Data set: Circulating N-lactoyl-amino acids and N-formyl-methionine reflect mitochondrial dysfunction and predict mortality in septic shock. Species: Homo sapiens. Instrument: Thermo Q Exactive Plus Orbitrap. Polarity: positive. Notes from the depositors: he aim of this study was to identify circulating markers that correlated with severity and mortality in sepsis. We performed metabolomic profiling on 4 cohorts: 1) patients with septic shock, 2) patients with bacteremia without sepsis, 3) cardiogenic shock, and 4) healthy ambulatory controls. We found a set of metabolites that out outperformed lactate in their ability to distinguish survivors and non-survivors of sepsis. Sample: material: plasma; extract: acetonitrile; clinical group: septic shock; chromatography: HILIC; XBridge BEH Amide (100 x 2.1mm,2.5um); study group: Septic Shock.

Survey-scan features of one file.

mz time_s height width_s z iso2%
239.106 292 6.1e4 9 - -
155.081 293 3.5e5 6 - -
473.995 293 2.8e5 6 - -
599.009 293 2.6e5 5 - -
315.127 293 2.5e5 6 - -
98.035 293 2.4e5 9 - -
115.061 293 2.1e5 9 - -
118.105 293 2.1e5 7 - -
315.105 293 1.7e5 5 - -
73.078 293 1.6e5 6 - -
222.097 293 1.6e5 5 - -
746.006 293 1.4e5 4 - -
260.053 293 1.3e5 5 - -
569.092 293 1.2e5 4 - -
620.991 293 1.2e5 4 - -
307.096 293 1.2e5 6 - -
96.081 293 1.1e5 5 - -
871.019 293 1.0e5 5 - -
172.097 293 9.0e4 14 - -
186.076 293 8.9e4 13 - -
122.027 293 8.0e4 7 - -
641.317 293 7.9e4 6 - -
171.113 293 7.7e4 8 - -
188.092 293 6.8e4 8 - -
113.060 293 6.7e4 7 - -
146.081 293 6.2e4 8 - -
408.179 293 5.7e4 11 - -
217.118 293 5.7e4 5 - -
112.051 293 4.1e4 9 - -
398.033 294 9.0e5 6 - -
523.048 294 8.3e5 6 - -
130.050 294 6.5e5 6 - -
773.076 294 5.5e5 5 - -
137.027 294 4.0e5 5 - -
108.011 294 3.9e5 6 - -
493.130 294 3.5e5 5 - -
273.018 294 3.5e5 7 - -
454.601 294 2.7e5 5 2 -
545.030 294 2.4e5 6 - -
218.092 294 2.2e5 7 - -
127.021 294 2.1e5 6 - -
143.049 294 2.1e5 6 - -
163.978 294 1.6e5 8 - -
525.043 294 1.5e5 5 - -
170.092 294 1.5e5 8 - -
670.044 294 1.5e5 5 - -
99.067 294 1.3e5 7 - -
150.000 294 1.2e5 6 - -
160.097 294 1.2e5 7 - -
120.102 294 9.4e4 5 - -
176.092 294 8.6e4 6 - -
348.135 294 7.4e4 9 - -
191.139 294 6.6e4 7 - -
283.082 294 6.6e4 5 - -
148.060 294 5.6e4 7 - -
85.028 295 6.9e5 8 - -
251.037 295 6.5e5 6 - -
420.015 295 4.7e5 7 - -
254.161 295 3.1e5 6 - -
167.048 295 2.8e5 6 - -
171.076 295 2.5e5 9 - -
188.128 295 1.3e5 5 - -
567.012 295 1.3e5 5 - -
125.071 295 1.1e5 15 - -
127.019 295 9.6e4 5 - -
145.134 295 9.2e4 7 - -
131.081 295 7.8e4 6 - -
286.107 295 7.2e4 5 - -
147.113 295 6.7e4 8 - -
90.055 295 4.7e4 14 - -
196.023 297 8.4e5 14 - -
322.157 297 5.9e5 6 - -
381.105 297 5.1e5 7 - -
316.137 297 4.7e5 6 - -
300.175 297 3.9e5 7 - -
294.154 297 2.9e5 7 - -
441.996 297 2.8e5 6 - -
128.071 297 2.5e5 28 - -
397.079 297 2.5e5 7 - -
295.000 297 2.4e5 9 - -
475.063 297 1.8e5 7 - -
143.118 297 1.6e5 11 - -
247.094 297 1.5e5 5 - -
463.979 297 1.2e5 12 - -
588.993 297 1.1e5 5 - -
328.067 297 9.8e4 6 - -
221.024 297 8.1e4 6 - -
170.042 297 7.3e4 5 - -
128.107 297 5.6e4 6 - -
175.119 297 5.1e4 8 - -
185.960 298 3.2e5 7 - -
182.048 298 2.8e5 5 - -
350.049 298 2.8e5 6 - -
316.982 298 2.5e5 8 - -
548.233 298 2.2e5 5 - -
392.944 298 8.4e4 6 - -
145.050 299 7.7e5 6 - -
167.031 299 6.4e5 8 - -
102.091 299 4.5e5 18 - -
100.112 299 3.2e5 6 - -
